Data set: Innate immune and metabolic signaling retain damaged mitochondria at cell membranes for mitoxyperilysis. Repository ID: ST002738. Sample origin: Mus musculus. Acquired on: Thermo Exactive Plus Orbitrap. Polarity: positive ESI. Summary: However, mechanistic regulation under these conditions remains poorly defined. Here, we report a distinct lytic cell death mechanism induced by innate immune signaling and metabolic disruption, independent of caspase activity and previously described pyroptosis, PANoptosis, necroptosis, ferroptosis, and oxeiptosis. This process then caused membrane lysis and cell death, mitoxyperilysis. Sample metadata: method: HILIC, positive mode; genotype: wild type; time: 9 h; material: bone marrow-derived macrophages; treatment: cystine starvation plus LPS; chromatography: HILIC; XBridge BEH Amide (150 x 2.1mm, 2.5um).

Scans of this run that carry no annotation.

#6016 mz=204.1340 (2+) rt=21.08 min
strong (>30%): 84.0807
medium (5-30%): 187.1077 129.1021 138.0550 204.1340 126.0549 84.0443
weak (<5%): 141.1023 144.0656

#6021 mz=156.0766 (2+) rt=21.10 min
strong (>30%): 110.0712
medium (5-30%): 150.9688 156.0767 132.9582 111.9843 70.9579 95.0603
weak (<5%): 83.0603 88.9683

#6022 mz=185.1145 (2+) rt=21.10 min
strong (>30%): 87.0998 185.1147 124.9998
medium (5-30%): 126.0031 61.0843 60.0810
weak (<5%): 105.1104 86.0964 98.9841 72.0764

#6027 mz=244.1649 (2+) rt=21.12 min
strong (>30%): 84.0807
medium (5-30%): 101.1073 129.1022 116.0706 244.1653 147.1127
weak (<5%): 70.0652 227.1386 209.1285

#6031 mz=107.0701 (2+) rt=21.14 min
strong (>30%): 89.0597
medium (5-30%): 63.0442
weak (<5%): 91.6208 62.8252 64.0747 72.7746 107.0702 115.4611 89.7328 88.9574 79.1533 53.4937 63.9381 65.8584

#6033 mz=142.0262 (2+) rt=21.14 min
strong (>30%): 57.0702 55.0545
medium (5-30%): 118.9673 142.0264 83.0854 60.0445
weak (<5%): 101.0962 119.0189 59.9304 144.4590 96.0886

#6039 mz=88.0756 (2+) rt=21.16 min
strong (>30%): 88.0756
medium (5-30%): 70.0652
weak (<5%): 72.9980 60.0445 71.0491 56.0497

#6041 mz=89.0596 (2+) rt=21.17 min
strong (>30%): 89.0596
medium (5-30%): 58.0290 72.0808 72.0444
weak (<5%): 71.0685 85.7722 75.1571 75.2477 93.8103 83.5022 68.7924 50.7016 72.2453 56.0111

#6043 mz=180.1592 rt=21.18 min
strong (>30%): 156.1187 120.9945 85.0245 58.9310 73.0490 78.0151 64.9704

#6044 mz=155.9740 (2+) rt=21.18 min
strong (>30%): 110.0712
medium (5-30%): 150.9688 132.9582 111.9843 70.9579 95.0603
weak (<5%): 88.9683 83.0603 129.9950 155.9742

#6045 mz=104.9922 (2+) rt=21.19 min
strong (>30%): 87.0440 102.5733 103.0415 59.0494 61.0287 86.6706 81.1320 62.7980 90.0209 103.3436 72.7079 80.7568 73.6079 60.1144

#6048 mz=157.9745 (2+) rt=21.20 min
strong (>30%): 116.9719 152.9691
medium (5-30%): 131.9954 134.9586 93.9558 57.9350 98.9753 170.9797
weak (<5%): 75.9453 175.9852 110.0713 98.9612 134.9963

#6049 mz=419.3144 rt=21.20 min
strong (>30%): 71.0855 149.0233 85.1011 57.0701

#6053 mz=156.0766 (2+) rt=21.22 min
strong (>30%): 110.0712
medium (5-30%): 150.9688 132.9582 156.0767 111.9843 70.9579 95.0603
weak (<5%): 83.0603 88.9683

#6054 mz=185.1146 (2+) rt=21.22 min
strong (>30%): 87.0997 185.1148 124.9998
medium (5-30%): 126.0031 61.0843 60.0810
weak (<5%): 98.9841 105.1102 72.0763

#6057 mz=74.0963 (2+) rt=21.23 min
strong (>30%): 74.0964
weak (<5%): 56.0498 57.0338

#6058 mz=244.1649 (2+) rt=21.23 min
strong (>30%): 84.0807
medium (5-30%): 101.1073 129.1021 116.0705 147.1127 244.1653 70.0651
weak (<5%): 209.1281 227.1386 130.0862 226.1550

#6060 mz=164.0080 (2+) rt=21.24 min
strong (>30%): 120.9661
medium (5-30%): 57.0702 89.0597 90.0631 58.0735 56.0578 55.0545 102.0994
weak (<5%): 107.0702 122.9644 164.0083

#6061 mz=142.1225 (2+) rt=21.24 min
strong (>30%): 57.0702 55.0545
medium (5-30%): 118.9673 142.1227 83.0854 60.0446
weak (<5%): 101.0961 119.0189 59.9304

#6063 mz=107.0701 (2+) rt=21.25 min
strong (>30%): 89.0596
medium (5-30%): 63.0442 107.0700
weak (<5%): 79.0542 99.3925 96.1813 117.9357 68.7893 74.3883 54.5962 86.8301 52.9457 53.2793

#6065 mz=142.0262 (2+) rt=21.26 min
strong (>30%): 57.0701 55.0545 118.9674
medium (5-30%): 142.0263 83.0855 60.0446 101.0960
weak (<5%): 119.0189 137.0293 102.2272 59.9304 162.2786 59.0493

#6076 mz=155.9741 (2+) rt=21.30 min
strong (>30%): 110.0712
medium (5-30%): 150.9688 132.9582 111.9843 95.0603 70.9579
weak (<5%): 83.0603 88.9683

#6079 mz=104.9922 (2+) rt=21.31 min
strong (>30%): 87.0440
medium (5-30%): 88.0756 114.4254 120.9534 110.2637 96.7623 62.3059 78.2123 83.1462 72.5872 65.3336 72.5370 58.1279 51.1439

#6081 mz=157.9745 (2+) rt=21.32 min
strong (>30%): 116.9718 152.9691
medium (5-30%): 134.9585 131.9954 57.9350 98.9753 93.9558
weak (<5%): 175.9852 170.9797 75.9452 134.9964 98.9613 110.0713

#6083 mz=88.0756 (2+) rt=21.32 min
strong (>30%): 88.0757 70.0652
weak (<5%): 72.9981 71.0491 60.0446

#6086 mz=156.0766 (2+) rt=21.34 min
strong (>30%): 110.0712
medium (5-30%): 150.9688 132.9582 156.0767 111.9843 70.9579 95.0603
weak (<5%): 83.0603 88.9684

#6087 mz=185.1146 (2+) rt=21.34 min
strong (>30%): 87.0998 185.1148 124.9999
medium (5-30%): 126.0032 61.0844 60.0810
weak (<5%): 98.9841 86.0963 105.1102

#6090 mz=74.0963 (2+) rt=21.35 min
strong (>30%): 74.0964
weak (<5%): 56.0498 57.0338

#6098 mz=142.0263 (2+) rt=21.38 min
strong (>30%): 57.0702 55.0545 118.9674
medium (5-30%): 142.0265 83.0854 60.0446 101.0961
weak (<5%): 59.9304 119.0188 160.0458 100.0869 116.1960

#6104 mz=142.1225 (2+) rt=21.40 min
strong (>30%): 57.0702 55.0545
medium (5-30%): 118.9673 142.1228 60.0446 83.0855
weak (<5%): 119.0190 101.0961 59.0494 75.5680 94.2146 104.5467 82.6440 136.9063

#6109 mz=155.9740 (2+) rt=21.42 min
strong (>30%): 110.0712
medium (5-30%): 150.9687 132.9581 111.9843 95.0603 70.9578
weak (<5%): 83.0603

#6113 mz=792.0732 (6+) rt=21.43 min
strong (>30%): 544.2068 344.1264 415.1633 355.1602 787.3283 585.2508 442.2305 403.2281 368.1917 785.4052 1042.5040 424.2184 656.3594 916.3702

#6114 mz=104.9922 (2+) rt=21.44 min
strong (>30%): 87.0439 61.0286
medium (5-30%): 95.0489 56.4611 90.5604 70.1005 74.1655 60.3227 78.4351 79.2988 65.8799 54.4855

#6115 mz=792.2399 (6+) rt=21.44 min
strong (>30%): 544.2067 344.1267 415.1638 424.2173 585.2522 916.3689 442.2288 368.1915 785.3969 1280.6531 656.3619 332.1266 643.3041 403.2299

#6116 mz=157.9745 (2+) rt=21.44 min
strong (>30%): 116.9718 152.9691
medium (5-30%): 131.9953 134.9585 93.9558 98.9753 57.9350 170.9796
weak (<5%): 75.9453 110.0712 175.9851 98.9611 134.9963

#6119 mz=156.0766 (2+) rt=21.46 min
strong (>30%): 110.0712
medium (5-30%): 156.0767 132.9582 150.9688 111.9843 70.9579 95.0603
weak (<5%): 83.0603

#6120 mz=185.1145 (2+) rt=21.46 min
strong (>30%): 87.0997 185.1147 124.9998 126.0030
medium (5-30%): 61.0843 60.0810
weak (<5%): 86.0963 105.1102 129.0182 98.9840

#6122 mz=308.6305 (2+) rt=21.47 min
strong (>30%): 85.0283 128.0705 274.1392 145.0971 238.1182 97.0284
medium (5-30%): 127.0389 256.1287 91.0389 61.0286 69.0335 145.0495 210.1237 130.0862

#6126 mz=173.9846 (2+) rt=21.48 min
strong (>30%): 150.9688 131.9742 132.9582 149.9847 111.9843 155.9741 173.9848
medium (5-30%): 129.9949 70.9579 191.9951 88.9683 72.9371 90.9477
weak (<5%): 70.0651

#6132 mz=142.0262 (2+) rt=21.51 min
strong (>30%): 57.0701 55.0545 118.9674
medium (5-30%): 142.0265 83.0854 101.0960 119.0189
weak (<5%): 60.0445 59.9304 116.9718 138.9059 137.0292 83.1150 116.1106

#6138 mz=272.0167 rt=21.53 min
strong (>30%): 168.0065 196.0127
medium (5-30%): 186.0171 168.9906 181.9857 165.9910 184.0015 159.0063 156.9906
weak (<5%): 272.0170 172.9857 70.0651 230.0067 83.0602

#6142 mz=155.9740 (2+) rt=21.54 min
strong (>30%): 110.0712
medium (5-30%): 150.9688 132.9582 111.9843 70.9579 95.0603
weak (<5%): 83.0603

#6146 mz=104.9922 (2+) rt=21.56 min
strong (>30%): 87.0439 61.0286
medium (5-30%): 112.3960 96.2926 63.3634 59.7194 121.6078 65.7377 53.1629

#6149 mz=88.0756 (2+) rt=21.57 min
strong (>30%): 88.0756
medium (5-30%): 70.0652
weak (<5%): 72.9980 60.0446 71.0491 53.0389

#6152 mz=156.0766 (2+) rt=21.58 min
strong (>30%): 110.0713
medium (5-30%): 132.9582 156.0768 150.9688 111.9844 70.9579 95.0603
weak (<5%): 83.0603 88.9684

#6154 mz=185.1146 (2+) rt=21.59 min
strong (>30%): 185.1148 87.0998 124.9999
medium (5-30%): 126.0032 61.0843 60.0810
weak (<5%): 86.0963

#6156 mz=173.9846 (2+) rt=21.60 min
strong (>30%): 150.9688 131.9742 132.9582 149.9848 111.9843 173.9847 155.9742
medium (5-30%): 129.9950 70.9578 88.9683 191.9955 90.9476
weak (<5%): 72.9371 70.0652

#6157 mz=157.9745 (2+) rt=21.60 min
strong (>30%): 116.9718 152.9691
medium (5-30%): 131.9953 134.9584 57.9350 98.9753 93.9559 170.9797
weak (<5%): 75.9452 134.9964 175.9852 110.0712 98.9612

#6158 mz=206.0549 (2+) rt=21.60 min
strong (>30%): 146.9817
medium (5-30%): 86.0964 206.0551
weak (<5%): 116.0530

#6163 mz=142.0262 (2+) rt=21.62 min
strong (>30%): 57.0701 118.9673 55.0545
medium (5-30%): 142.0264 119.0190 60.0446 83.0854
weak (<5%): 116.9719 137.0293 149.9718 59.9305 96.3457 100.0393

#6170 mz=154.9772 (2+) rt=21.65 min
strong (>30%): 149.9719 131.9613
medium (5-30%): 69.9610 167.9824 67.0543 113.9637 109.1010
weak (<5%): 172.9879 113.9507 71.9402 110.9873 154.9772

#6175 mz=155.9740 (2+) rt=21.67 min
strong (>30%): 110.0712
medium (5-30%): 150.9688 132.9582 111.9843 70.9579 95.0603
weak (<5%): 83.0603 88.9683 155.9742 72.9371 129.9950

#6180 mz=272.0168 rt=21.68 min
strong (>30%): 168.0066 196.0128
medium (5-30%): 186.0171 168.9906 181.9859 165.9909 184.0015 159.0061 156.9906 272.0173
weak (<5%): 230.0067 83.0603 172.9855

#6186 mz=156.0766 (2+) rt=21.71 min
strong (>30%): 110.0712
medium (5-30%): 132.9581 150.9687 156.0766 111.9843 70.9578 95.0603
weak (<5%): 83.0603 129.9949 88.9683 72.9370 173.9847

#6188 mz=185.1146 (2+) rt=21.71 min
strong (>30%): 185.1148 87.0998
medium (5-30%): 124.9998 126.0031 60.0809 61.0843
weak (<5%): 128.0703 98.9841 105.1104 139.0865 149.6679 83.0857 77.9863 129.0182

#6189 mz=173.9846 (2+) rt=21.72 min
strong (>30%): 150.9688 131.9742 132.9582 149.9848 155.9742 111.9844 173.9847
medium (5-30%): 129.9949 70.9579 88.9684 191.9950 72.9371
weak (<5%): 90.9476 114.9475

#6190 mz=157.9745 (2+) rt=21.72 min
strong (>30%): 116.9719 152.9692
medium (5-30%): 131.9953 134.9585 98.9752 170.9796 57.9350 93.9559
weak (<5%): 175.9851 75.9453 134.9965 98.9612 110.0712

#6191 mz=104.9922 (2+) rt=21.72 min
strong (>30%): 87.0440
medium (5-30%): 76.4395 88.0756 77.5092 117.3016 98.6683 66.6561 94.7735 96.3707 71.8459 54.5657 70.9053 53.0812 59.4839

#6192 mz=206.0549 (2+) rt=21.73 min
strong (>30%): 146.9818
medium (5-30%): 86.0964 84.0808 206.0552 129.1022 132.0899 85.0841 149.1174 130.1056 131.0896
weak (<5%): 147.1129 116.0529 130.0863 131.1064

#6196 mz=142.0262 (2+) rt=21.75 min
strong (>30%): 57.0701 118.9673 55.0545
medium (5-30%): 142.0265 83.0855 119.0190 60.0446 101.0961 160.0454
weak (<5%): 59.9304 137.0295 96.0888 120.3505 116.9717

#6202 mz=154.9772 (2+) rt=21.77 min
strong (>30%): 149.9719 131.9613
medium (5-30%): 69.9610 67.0543 167.9825 109.1012 113.9636
weak (<5%): 172.9878 72.9370 113.9508 81.0698 154.9772 90.9477 71.9402

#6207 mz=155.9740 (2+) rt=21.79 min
strong (>30%): 110.0712 132.9582 150.9688
medium (5-30%): 111.9843 70.9579 95.0603
weak (<5%): 72.9371 155.9741 88.9684 83.0603 129.9949 173.9847

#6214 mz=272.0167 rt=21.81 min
strong (>30%): 168.0066 196.0128
medium (5-30%): 186.0172 168.9906 181.9858 184.0016 165.9909 159.0063 272.0175 156.9907
weak (<5%): 230.0067 172.9855 199.9967 70.0651

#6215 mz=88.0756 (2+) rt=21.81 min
strong (>30%): 88.0757 70.0652
weak (<5%): 72.9981 60.0446 71.0492 56.0498

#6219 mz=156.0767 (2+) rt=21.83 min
strong (>30%): 110.0712 150.9688 132.9582
medium (5-30%): 156.0767 111.9843 70.9579 95.0603
weak (<5%): 88.9684 129.9949 72.9371 83.0603 173.9848 90.9476

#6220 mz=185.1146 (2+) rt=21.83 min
strong (>30%): 185.1147
medium (5-30%): 87.0997 124.9997 126.0030 129.0181
weak (<5%): 61.0844 60.0809 156.9922 113.9559 81.4499 82.9011 74.0696 68.2238 86.0964

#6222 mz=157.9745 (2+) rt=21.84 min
strong (>30%): 116.9719 152.9692
medium (5-30%): 131.9954 134.9585 93.9559 57.9350 175.9852 98.9752 170.9796
weak (<5%): 75.9453 98.9612 134.9964

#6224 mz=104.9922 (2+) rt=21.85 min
strong (>30%): 87.0441 88.0756 61.0286 123.2005 85.4102 96.5841 72.5802 64.6139 59.0492 89.7682 54.7191 64.9679

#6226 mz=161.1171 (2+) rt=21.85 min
strong (>30%): 87.0440 119.9672
medium (5-30%): 118.9673 105.0699 57.0701 155.9643 158.1790 133.0644 117.4220 72.0809 124.3385 169.6092 73.2639 155.9006

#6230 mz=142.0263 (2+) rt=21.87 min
strong (>30%): 57.0701 118.9674 55.0545
medium (5-30%): 119.0189 142.0263 83.0855 60.0446 137.0297 101.0961
weak (<5%): 59.9304 160.0454 114.0914 148.9637 136.3626

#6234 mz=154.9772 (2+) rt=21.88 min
strong (>30%): 149.9718 131.9612
medium (5-30%): 69.9610 67.0543 167.9825
weak (<5%): 109.1011 113.9505 113.9635 172.9878 154.9772 71.9402

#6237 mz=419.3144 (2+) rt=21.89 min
strong (>30%): 149.0233 71.0855 85.1011 57.0701
medium (5-30%): 70.0651
weak (<5%): 175.1189

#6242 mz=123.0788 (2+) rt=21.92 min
strong (>30%): 123.0804 81.0699 82.0526
medium (5-30%): 67.0543 95.0855 79.0541 116.9164
weak (<5%): 98.7100 95.4698 89.7234 96.0444 62.0564 57.4521 50.3621

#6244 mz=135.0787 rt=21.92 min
strong (>30%): 107.0856 73.0284 135.0804
medium (5-30%): 93.0698 97.0466

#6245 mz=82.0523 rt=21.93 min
strong (>30%): 82.0526 64.9968 54.9782

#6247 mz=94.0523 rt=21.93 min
strong (>30%): 56.9874 78.1100 58.0408

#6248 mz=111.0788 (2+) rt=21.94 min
strong (>30%): 70.0652 68.9971 83.0603 69.0699 82.0525
medium (5-30%): 68.0495 55.0545 88.0042 55.0181 93.0697
weak (<5%): 97.0094

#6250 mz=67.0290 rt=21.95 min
strong (>30%): 54.3509 53.4789 59.0560 61.8631

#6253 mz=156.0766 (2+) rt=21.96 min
strong (>30%): 110.0712 150.9688 132.9582
medium (5-30%): 156.0767 111.9843 70.9579 95.0603
weak (<5%): 88.9683 72.9371 129.9950 83.0602 173.9848 90.9476

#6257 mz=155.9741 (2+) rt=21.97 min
strong (>30%): 110.0712 150.9687 132.9581
medium (5-30%): 111.9843 70.9578 95.0603
weak (<5%): 88.9683 155.9741 129.9949 83.0602 173.9847 72.9370

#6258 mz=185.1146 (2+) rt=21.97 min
strong (>30%): 185.1147
medium (5-30%): 87.0997 124.9998 126.0031
weak (<5%): 61.0843 129.0179 143.5148 127.2432 152.4333 136.6230 81.1384 93.4525 99.8747 75.9341

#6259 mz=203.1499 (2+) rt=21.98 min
strong (>30%): 203.1501 116.0705 70.0651 88.0869 158.1287
medium (5-30%): 71.0604 172.1079 115.0866 133.0971 158.0923 129.1385 72.0808 112.1120
weak (<5%): 120.9647

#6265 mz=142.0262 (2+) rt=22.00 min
strong (>30%): 57.0701 118.9674 55.0545
medium (5-30%): 119.0191 142.0263 60.0445 160.0454 101.0959
weak (<5%): 59.9305 83.0854 137.0292 101.0087 116.9721 98.9300

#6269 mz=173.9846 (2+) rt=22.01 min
strong (>30%): 150.9688 131.9742 132.9582 149.9847 111.9844 173.9847 155.9742
medium (5-30%): 129.9950 70.9579 88.9684 90.9476 191.9952
weak (<5%): 72.9371 168.9794

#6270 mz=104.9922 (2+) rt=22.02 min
strong (>30%): 87.0441 95.0490 88.0755 98.4182 86.2889 63.7021 55.2734 55.4704

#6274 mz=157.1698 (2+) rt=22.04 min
strong (>30%): 157.1699 140.1433 58.0654
medium (5-30%): 111.0745 111.0075 111.0686 110.0711 150.9686
weak (<5%): 139.0027 68.9971 115.9639 151.9726 84.0807 132.9584

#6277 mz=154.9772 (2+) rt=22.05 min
strong (>30%): 149.9719 131.9613
medium (5-30%): 69.9610 67.0543 167.9824
weak (<5%): 109.1011 172.9880 71.9402 154.9773 113.9507 72.9371 110.9874

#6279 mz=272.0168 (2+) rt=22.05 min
strong (>30%): 168.0066 175.1189 196.0127 70.0652
medium (5-30%): 186.0172 168.9906 181.9858 165.9909 140.0818 184.0014 158.0924 60.0559 116.0706 159.0063

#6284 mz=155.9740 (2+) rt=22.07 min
strong (>30%): 110.0712 132.9582 150.9688
medium (5-30%): 70.9579 111.9843 72.9371 88.9684 129.9951 155.9741 95.0603
weak (<5%): 90.9476 173.9848 83.0604 114.9477

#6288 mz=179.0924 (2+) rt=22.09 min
strong (>30%): 164.0401 119.9674 119.0854 184.3969 161.1317 143.5856 133.1013 119.9483 155.1922 164.0030 72.9277 88.6747 96.0037 124.6214

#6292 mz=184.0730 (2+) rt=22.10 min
strong (>30%): 184.0733 86.0964 124.9998
medium (5-30%): 60.0810
weak (<5%): 125.1073 104.1070 98.9840
